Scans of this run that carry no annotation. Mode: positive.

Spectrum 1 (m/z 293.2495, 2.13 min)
142.1235  17
143.1287  19
158.1190  17
160.1320  100
220.1812  18
255.9186  16
265.0256  17
272.0851  16
274.2197  22
291.2288  17

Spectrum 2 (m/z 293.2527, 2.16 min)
102.0859  25
151.0581  26
158.1134  27
160.1330  100
161.1377  25
176.0335  27
210.0003  38
273.2121  46
274.2246  63
291.1258  24

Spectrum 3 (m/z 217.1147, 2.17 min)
92.9339  82
128.9871  100
149.1541  11
173.0420  81
180.9353  67
199.9477  37
199.9674  53
212.0612  72

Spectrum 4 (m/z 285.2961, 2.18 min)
103.0735  86
113.0556  76
131.0018  90
135.0408  100
151.0118  93
201.0637  76
240.0934  78
241.8942  80
265.2570  83
283.2625  100

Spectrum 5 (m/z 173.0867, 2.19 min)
115.0360  77
125.0805  81
125.9611  58
128.0331  94
131.9235  81
135.9812  100
140.1051  71
150.0109  87
171.0664  87
171.0950  60

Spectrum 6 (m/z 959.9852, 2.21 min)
107.9336  56
233.9699  100
407.9716  60
453.9675  88
691.9499  70
748.9138  79
774.9081  60
883.4204  56
941.4927  72
957.9879  60

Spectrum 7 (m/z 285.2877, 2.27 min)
107.0836  80
153.1271  77
171.1369  100
205.9947  89
219.9928  67
220.9560  67
249.1463  88
260.9669  74
265.0814  74
283.1750  68

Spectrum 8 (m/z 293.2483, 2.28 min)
142.1215  34
160.1321  100
186.9319  29
202.8766  23
239.0896  28
246.0716  28
260.9315  24
264.9129  26
273.2177  50
293.2484  36

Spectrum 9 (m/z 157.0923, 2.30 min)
95.0814  42
97.9688  100
100.9294  41
115.9814  44
116.9757  46
117.9548  36
124.0126  47
137.0555  59
141.0892  48
141.9579  48

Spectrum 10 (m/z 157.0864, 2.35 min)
96.0189  37
97.9648  32
106.9909  37
113.9630  26
117.0919  27
128.9512  38
141.9574  33
157.0827  100

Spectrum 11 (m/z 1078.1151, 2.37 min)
156.1060  16
157.0824  100
708.2445  10
753.8556  11
810.6953  10
814.8818  8
845.6345  15
929.7040  10
954.5916  14
985.6902  8

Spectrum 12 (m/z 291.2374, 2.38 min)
111.0987  31
142.1222  30
156.1259  37
158.1188  35
160.1329  34
170.0765  33
220.1759  31
243.9009  33
273.2177  100
289.2131  48

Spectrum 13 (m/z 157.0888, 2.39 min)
95.9741  59
97.9695  100
98.0595  73
113.9589  70
131.9763  73
136.9531  69
141.0514  48
141.9566  97
148.0412  70
155.0563  80

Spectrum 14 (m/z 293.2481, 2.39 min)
127.0535  21
140.1006  16
160.1297  100
161.1306  20
165.9705  18
236.8980  15
236.9990  15
270.8860  14
273.2148  17
293.2451  23

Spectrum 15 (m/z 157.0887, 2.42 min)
97.9680  79
113.9599  100
138.0896  72
141.9580  72
144.1595  51

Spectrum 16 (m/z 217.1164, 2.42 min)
115.0235  62
149.0137  71
165.0081  73
180.9333  51
188.0246  65
191.0572  59
195.0243  62
197.9586  100
215.1300  46

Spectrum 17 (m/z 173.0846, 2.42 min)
98.0832  62
125.9882  52
130.0077  61
130.1177  55
131.9993  52
138.9866  61
142.9627  62
158.1140  100
171.0605  64
171.1293  57

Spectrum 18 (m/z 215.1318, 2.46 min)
97.9415  69
171.9869  76
174.0126  68
174.1334  79
177.0072  100
193.1174  81
197.1533  68
198.9061  74
200.1513  74
213.1597  81

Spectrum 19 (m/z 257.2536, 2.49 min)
103.0761  83
123.1128  71
123.9643  68
158.0919  75
170.9580  62
195.1110  100
198.9149  75
238.1100  69
239.1510  71
240.1963  68

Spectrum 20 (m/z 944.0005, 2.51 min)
462.9853  11
474.8515  9
494.8691  11
606.8434  9
749.0269  9
785.8516  10
814.9827  10
823.1602  11
872.5945  9
943.9899  100

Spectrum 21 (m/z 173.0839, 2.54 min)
106.9895  53
116.9721  32
129.0152  46
129.9594  63
130.0456  45
130.9627  47
140.9529  41
157.0331  49
158.1147  34
171.0623  100

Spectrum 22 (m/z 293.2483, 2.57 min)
142.1223  76
160.1356  43
189.9293  51
247.0885  58
273.2120  100
273.2313  47
275.2242  49
275.2539  39
276.0270  44
291.2241  43

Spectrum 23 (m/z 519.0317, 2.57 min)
157.0780  32
231.9183  36
329.9348  34
334.0024  34
480.4789  45
498.4897  100
498.6611  37
507.4932  59
507.9850  38
510.0051  34

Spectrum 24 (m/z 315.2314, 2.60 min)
132.0776  65
149.0581  60
184.0603  66
223.2109  71
225.9692  100
273.8823  89
301.2084  52
312.3288  68
313.1102  52
313.2050  48

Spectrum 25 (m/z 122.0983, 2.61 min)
107.0698  100

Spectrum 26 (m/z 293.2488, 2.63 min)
104.0523  18
142.1225  21
158.0846  12
160.1347  67
161.1339  16
188.8996  17
207.0510  22
221.0667  16
273.2109  13
293.2452  100

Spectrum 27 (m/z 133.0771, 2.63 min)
113.9607  53
114.1039  44
116.1108  52
118.0527  37
130.9799  36
133.0758  100

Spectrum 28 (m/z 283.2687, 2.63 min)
119.0037  80
209.1838  83
227.1972  72
240.0240  76
244.9774  100
252.8898  81
256.9020  83
267.1928  83
268.2672  91
270.0888  70

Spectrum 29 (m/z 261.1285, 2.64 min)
105.0778  47
183.0009  34
209.9904  51
242.0506  30
245.2310  39
259.0689  45
259.1041  29
261.1271  100

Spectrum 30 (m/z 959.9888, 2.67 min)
691.8920  76
752.0261  83
759.9536  98
789.8684  76
805.9544  72
823.0015  100
876.3970  91
949.9744  72
957.9700  88
958.0624  71

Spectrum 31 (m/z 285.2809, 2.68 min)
141.1610  31
148.9757  25
170.1944  26
190.9950  29
225.2190  28
245.0101  38
247.2336  32
261.2002  27
265.2515  25
285.2792  100

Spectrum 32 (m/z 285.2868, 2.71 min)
111.0765  76
123.8916  71
125.1283  93
149.1288  75
151.0131  73
155.0697  73
167.1426  100
174.9570  93
191.1738  75
195.1728  71

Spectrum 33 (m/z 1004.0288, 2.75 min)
170.0155  24
319.9286  27
379.8920  24
451.8708  26
514.8000  28
680.0004  26
852.9822  28
893.3259  31
943.9875  100
945.0015  71

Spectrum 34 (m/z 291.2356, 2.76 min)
115.9630  31
140.1040  56
144.1103  27
149.1095  32
160.1331  100
206.9198  34
273.2262  45
274.2158  30
289.1270  36
289.1758  44

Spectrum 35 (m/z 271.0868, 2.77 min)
102.0890  75
174.9940  73
177.0108  89
197.0455  66
211.0909  100
220.0713  89
229.9986  86
230.2203  66
235.2030  87
242.2029  84

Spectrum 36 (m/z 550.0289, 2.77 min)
98.9885  42
115.9577  40
157.0809  36
321.0223  46
504.8218  38
518.0014  36
526.9935  100
538.5071  43
539.4910  34
540.5129  36

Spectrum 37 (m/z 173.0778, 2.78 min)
109.0998  46
109.9783  63
114.0851  37
130.0051  53
131.9316  71
132.0024  43
134.0104  46
158.1075  38
173.0796  100

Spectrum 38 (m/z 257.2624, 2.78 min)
113.9640  76
121.0992  91
154.9831  72
166.9781  74
170.8624  79
185.9770  71
187.1701  86
225.0942  97
239.1592  100
241.2191  76

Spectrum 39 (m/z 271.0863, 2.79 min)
158.9620  54
168.1451  66
205.0238  63
212.9977  60
216.1426  66
225.0340  100
225.0759  78
228.0565  65
236.9030  59
237.9147  68

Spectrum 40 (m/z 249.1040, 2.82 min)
111.0096  24
115.0394  31
138.9987  57
157.0471  73
158.0853  27
175.0707  32
185.0459  100
186.0495  51
186.0696  28
203.0537  41

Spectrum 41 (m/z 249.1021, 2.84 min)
111.0060  33
129.0157  15
139.0018  26
156.1672  10
157.0486  100
158.0498  23
161.0134  12
185.0454  27
205.0126  12
213.0746  11

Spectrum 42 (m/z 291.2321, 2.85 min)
142.1236  39
160.1340  100
175.0628  33
191.0368  36
253.1884  32
268.9401  35
272.0917  39
273.2170  56
281.1559  40
289.2056  44

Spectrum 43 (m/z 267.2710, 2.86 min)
119.0824  44
138.9971  41
157.0462  100
175.0580  43
191.1220  43
204.0962  34
224.0360  36
244.0276  46
251.1598  35
265.1358  43

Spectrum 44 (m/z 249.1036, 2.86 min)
95.0843  12
115.0371  13
139.0032  10
157.0120  10
157.0483  100
158.0578  12
169.0728  11
182.9532  10
185.0429  17
187.0535  10

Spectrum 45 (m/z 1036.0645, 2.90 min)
119.0195  42
697.9370  32
842.9430  34
873.0221  37
894.8691  36
904.4421  40
943.2679  42
943.9951  100
945.0071  57
968.3478  34

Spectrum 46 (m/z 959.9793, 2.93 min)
133.9831  25
267.1292  28
457.0728  28
475.6913  29
720.8739  24
895.6317  28
941.0087  25
957.9464  30
958.0231  25
959.9735  100

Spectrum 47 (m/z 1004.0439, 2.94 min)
157.0788  16
217.0860  15
461.9651  21
590.8417  15
698.8997  16
790.0114  17
814.3454  16
913.4049  16
943.9950  100
945.0001  24

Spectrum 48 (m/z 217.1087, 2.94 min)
93.9797  100
127.0391  91
146.0184  59
150.9720  96
174.9893  70
193.0002  83
197.9716  57
202.1397  59
215.0824  46

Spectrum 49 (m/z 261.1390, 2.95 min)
101.9445  80
158.9774  75
174.9866  77
204.0226  67
220.0601  70
228.9292  85
237.0291  65
259.0767  83
259.1279  100
259.1824  98

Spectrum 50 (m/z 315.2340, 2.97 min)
192.9421  42
204.9957  52
249.2212  74
257.0436  71
257.2574  71
296.3089  100
313.2104  63

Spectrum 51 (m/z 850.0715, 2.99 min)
144.0605  34
252.0025  32
310.8761  37
424.9443  31
568.9399  30
643.9234  35
675.9866  56
739.7472  32
808.0048  100
808.9707  31

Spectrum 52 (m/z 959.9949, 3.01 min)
403.8665  66
547.9874  85
577.8544  85
659.8037  89
670.5652  74
689.8229  100
791.9076  64
819.8161  75
870.6422  75
957.4001  100

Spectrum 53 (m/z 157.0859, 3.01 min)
98.0958  63
109.0622  65
113.9599  71
124.0115  100
125.0174  79
141.0952  75
141.9602  83
155.1147  48

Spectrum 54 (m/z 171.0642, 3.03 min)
130.0053  63
132.0049  58
142.9876  100
149.9345  87
171.0604  88

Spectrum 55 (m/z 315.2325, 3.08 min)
113.9174  64
147.9457  55
210.9381  70
244.2670  55
244.9329  63
252.0782  100
273.9295  71
275.9884  53
313.2063  49
313.2415  68

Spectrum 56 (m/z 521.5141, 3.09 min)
315.0225  39
420.9828  33
447.0163  38
449.0295  33
459.9183  38
480.4871  49
498.9819  48
500.9937  47
510.0020  100
510.4850  41

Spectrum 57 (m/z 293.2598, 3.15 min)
141.1092  37
158.1138  31
160.0400  33
160.1320  100
179.0100  32
193.9352  34
273.2255  35
274.2191  67
291.1928  40
291.2268  35

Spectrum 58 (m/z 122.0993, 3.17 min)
105.0087  26
105.9324  21
106.0594  17
111.0200  21
113.9661  26
116.9788  17
120.0083  30
120.0679  18
120.1006  15
122.0956  100

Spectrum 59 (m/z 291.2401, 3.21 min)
115.9588  39
127.0971  32
160.1313  75
161.1343  34
215.1782  44
227.0389  38
272.1734  32
273.2157  100
273.2397  45
289.1083  32

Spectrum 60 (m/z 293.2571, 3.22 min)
123.0427  16
140.1041  27
158.1176  13
160.1323  100
161.1353  12
235.0139  10
235.0475  12
270.9995  10
273.2142  44
275.1754  11

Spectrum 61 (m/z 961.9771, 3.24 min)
678.7767  14
712.1636  15
769.4904  19
779.5021  17
789.2545  15
891.6736  16
915.2135  17
940.9879  16
959.9607  100
961.9711  17

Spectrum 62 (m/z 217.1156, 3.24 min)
135.0004  89
136.9215  79
146.0517  100
154.9682  77
173.0516  95
174.9967  81
176.9341  100
179.0232  75
192.9969  72
199.9977  82

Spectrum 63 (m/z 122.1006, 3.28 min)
105.9487  76
107.0679  82
120.0089  100

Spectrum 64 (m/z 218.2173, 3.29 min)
95.0142  67
120.9524  96
128.9792  79
132.9734  77
140.1039  100
158.9291  77
160.9851  67
177.0027  67
182.9823  91
200.1957  65

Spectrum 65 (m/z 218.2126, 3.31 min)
106.0818  10
123.0359  9
174.0003  11
175.9612  11
177.0054  10
178.0553  15
178.8288  8
187.1210  11
216.1100  7
218.2102  100

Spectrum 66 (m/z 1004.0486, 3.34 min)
517.9103  15
525.0122  15
644.7042  14
676.5485  14
866.9975  17
905.0914  15
939.8151  31
942.8554  15
943.9898  100
945.9801  17

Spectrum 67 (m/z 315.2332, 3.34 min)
113.9893  71
190.0502  86
290.0967  100
295.1923  65
313.2090  73
313.3287  71

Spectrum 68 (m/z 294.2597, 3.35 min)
115.9597  41
142.1201  43
159.0219  41
159.1198  39
160.1354  100
209.9503  48
238.1722  61
253.0104  51
255.9051  36
274.2385  41

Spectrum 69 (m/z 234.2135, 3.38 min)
107.0472  98
134.1162  86
157.9922  100
162.0041  70
174.0291  93
174.0580  86
177.9968  66
199.0530  95
204.1724  95
232.1384  70

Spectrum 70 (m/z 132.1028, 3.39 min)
98.1074  16
100.9580  86
113.9615  100
115.9674  100
117.0454  76
130.1547  59

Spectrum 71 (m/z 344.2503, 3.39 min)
135.0049  51
219.0951  38
223.9787  65
254.0146  23
270.1840  69
280.0451  57
283.0601  47
288.0836  53
303.1249  28
344.2476  100

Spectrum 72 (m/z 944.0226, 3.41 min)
280.9817  76
307.0976  69
374.9591  84
505.1879  71
510.9601  84
663.2768  73
682.9293  100
698.8811  92
793.0200  65
930.7480  88

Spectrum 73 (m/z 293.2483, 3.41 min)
115.9608  18
127.0991  18
142.1248  19
160.1325  29
179.9987  18
192.0744  22
193.9709  18
273.2247  16
276.2124  15
293.2449  100

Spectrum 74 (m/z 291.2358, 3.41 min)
123.0469  44
160.1305  47
160.1556  40
161.1341  39
184.1280  44
273.2175  100
274.2252  35
289.1262  61
289.2055  35
289.2906  37

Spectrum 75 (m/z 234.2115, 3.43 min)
186.1897  18
193.0325  13
193.1237  13
194.9975  13
198.1331  14
207.1313  14
211.1166  13
215.0961  14
232.0275  11
234.2078  100

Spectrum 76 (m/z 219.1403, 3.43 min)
115.9543  35
157.0831  26
158.0797  15
160.9951  39
178.9936  36
217.1053  100

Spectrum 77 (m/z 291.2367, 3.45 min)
140.1023  35
142.1150  19
158.1137  20
158.9716  21
160.1323  100
256.0196  21
273.2188  55
274.2284  20
289.1288  27
289.2128  25

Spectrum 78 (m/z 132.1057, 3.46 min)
109.8446  75
113.9701  84
114.9707  82
118.0420  80
119.0451  98
130.1592  100
132.1030  96

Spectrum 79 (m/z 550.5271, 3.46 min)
115.9629  58
314.9932  47
360.4453  51
388.2480  52
416.7706  46
491.0569  68
510.5013  54
519.0027  57
519.5052  48
526.9890  100

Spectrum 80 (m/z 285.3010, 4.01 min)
113.0946  79
187.1728  91
201.9496  77
206.0334  82
219.0688  77
229.2146  72
240.2373  98
261.0782  79
265.0337  97
277.2023  100

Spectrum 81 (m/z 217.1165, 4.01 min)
114.9645  71
184.2335  84
194.1429  96
198.0410  98
215.0526  69
215.1372  100

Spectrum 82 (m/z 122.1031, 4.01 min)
106.0696  17
111.0366  100

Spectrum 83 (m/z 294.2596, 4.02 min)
111.0094  31
157.0499  64
160.1318  53
203.0889  100
203.1248  37
231.0807  34
233.1051  35
276.2656  32
277.1295  82
280.1287  38

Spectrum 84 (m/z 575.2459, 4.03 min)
290.9687  6
299.1115  100
300.1131  25
301.1174  7
356.1110  7
456.1531  6
489.0360  7
493.3401  6
509.4821  9
529.9621  6

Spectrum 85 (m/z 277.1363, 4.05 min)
111.0073  16
112.9868  8
115.0391  16
129.0155  15
139.0063  7
157.0486  100
167.0270  8
203.0892  14
217.9952  9
239.1623  8

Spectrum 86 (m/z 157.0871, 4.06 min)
141.9709  89
153.4831  100

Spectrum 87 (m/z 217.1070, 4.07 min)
145.9940  20
171.9853  24
215.1723  22
217.1044  100

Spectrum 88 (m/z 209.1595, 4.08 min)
88.8826  22
107.0845  30
136.0823  18
148.1222  19
163.1479  100
164.1572  40
191.1455  23
192.0361  29
192.1410  17
207.1403  17

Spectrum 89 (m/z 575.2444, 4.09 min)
161.0156  13
249.0730  15
271.0748  11
279.1306  12
285.1668  14
299.1097  100
300.1141  45
311.1878  11
513.1131  11
565.9764  12

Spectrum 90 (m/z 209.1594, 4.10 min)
105.0720  30
121.0971  72
123.9715  38
127.0769  41
163.1483  100
164.1536  39
180.0684  40
191.1422  79
192.1400  59
207.1690  32

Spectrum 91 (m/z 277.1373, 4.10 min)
129.0178  7
157.0488  100
158.0509  12
185.0420  9
203.0914  23
209.0607  7
210.0285  7
219.0512  7
261.0784  7
261.1813  6

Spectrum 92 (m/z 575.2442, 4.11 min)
223.0688  7
299.1107  100
300.1102  10
301.1191  9
309.2742  8
403.2184  9
453.1197  7
486.1187  11
509.9179  7
516.8972  7

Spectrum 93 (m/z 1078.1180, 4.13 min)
154.0898  16
157.0833  100
158.0930  21
216.9213  15
334.1270  17
480.8205  15
723.3745  19
771.9763  16
798.7525  16
998.4899  16

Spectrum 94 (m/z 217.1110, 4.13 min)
132.9965  100
133.1021  89
137.0986  66
139.1072  51
156.9787  87
157.0859  59
159.1125  79
167.0990  49
197.0092  79
215.0877  87

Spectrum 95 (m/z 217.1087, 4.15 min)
147.1166  88
156.0303  100
157.0835  72
176.0302  75
176.9686  98
186.9227  65
190.9844  79
192.9943  54
207.1376  65
215.0941  70

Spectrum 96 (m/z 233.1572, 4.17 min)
120.9571  75
145.9581  83
192.9805  68
193.9908  55
194.9509  57
203.2584  55
204.0649  80
231.0906  62
231.1349  100
231.1712  55

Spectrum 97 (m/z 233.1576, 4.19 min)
117.9559  100
128.0997  82
158.1202  84
167.0734  70
173.0911  82
189.1273  55
210.9467  50
216.1602  62
231.0835  77
231.1323  45

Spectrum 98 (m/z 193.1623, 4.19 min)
105.0680  60
107.1052  41
109.1023  100
129.0179  37
133.0999  36
147.1142  41
151.9538  39
175.1463  44
176.1490  63
193.1589  80

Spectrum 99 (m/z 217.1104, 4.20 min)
115.9782  90
127.0703  68
145.0843  45
149.0999  100
157.0860  56
177.0084  44
201.1645  61
207.1262  70
215.1404  52
215.1725  66

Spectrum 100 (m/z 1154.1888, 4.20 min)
176.0302  31
218.9130  28
233.1509  100
234.1593  41
591.7407  26
724.1353  29
941.9839  28
944.9824  41
976.8295  26
996.2599  28

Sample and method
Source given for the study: Homo sapiens
Acquired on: maXis
Study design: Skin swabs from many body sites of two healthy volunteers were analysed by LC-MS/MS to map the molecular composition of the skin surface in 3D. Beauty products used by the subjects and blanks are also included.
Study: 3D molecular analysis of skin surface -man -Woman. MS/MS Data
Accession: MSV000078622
